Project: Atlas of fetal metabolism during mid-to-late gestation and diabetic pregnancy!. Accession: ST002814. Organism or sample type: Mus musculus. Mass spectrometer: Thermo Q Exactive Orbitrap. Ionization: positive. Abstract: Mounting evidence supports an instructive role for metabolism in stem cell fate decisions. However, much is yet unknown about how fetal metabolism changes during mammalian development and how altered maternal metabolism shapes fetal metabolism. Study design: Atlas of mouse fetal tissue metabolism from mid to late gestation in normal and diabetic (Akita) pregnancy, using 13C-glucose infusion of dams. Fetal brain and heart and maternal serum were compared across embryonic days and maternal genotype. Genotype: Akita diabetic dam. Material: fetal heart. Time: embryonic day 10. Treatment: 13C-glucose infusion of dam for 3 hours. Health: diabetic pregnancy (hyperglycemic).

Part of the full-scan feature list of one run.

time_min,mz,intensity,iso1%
6.87,722.016,3.0e4,-
6.87,505.327,2.8e4,-
6.87,287.144,2.8e4,-
6.87,263.237,2.7e4,-
6.87,194.010,2.4e4,-
6.87,220.064,2.3e4,-
6.87,80.949,2.1e4,-
6.87,183.044,2.1e4,-
6.87,178.071,2.1e4,-
6.87,260.172,1.9e4,-
6.87,345.188,1.9e4,-
6.87,228.098,1.9e4,-
6.87,198.011,1.8e4,-
6.87,318.095,1.8e4,-
6.87,316.285,1.6e4,-
6.87,268.104,1.5e4,-
6.87,158.132,1.4e4,-
6.87,168.961,1.4e4,-
6.87,278.212,1.3e4,-
6.87,211.985,1.3e4,-
6.87,205.037,1.2e4,-
6.93,191.103,1.8e5,-
6.93,212.131,1.1e5,-
6.93,252.108,7.6e4,-
6.93,304.100,7.3e4,-
6.93,212.054,5.0e4,-
6.93,212.138,4.4e4,-
6.93,229.155,3.4e4,-
6.93,141.999,3.3e4,-
6.93,274.091,3.2e4,-
6.93,139.123,3.0e4,-
6.93,300.129,2.7e4,-
6.93,314.085,2.6e4,-
6.93,535.207,2.4e4,-
6.93,306.116,2.3e4,-
6.93,292.103,2.2e4,-
6.93,215.066,2.2e4,-
6.93,219.098,1.9e4,-
6.93,249.037,1.7e4,-
6.93,174.076,1.7e4,-
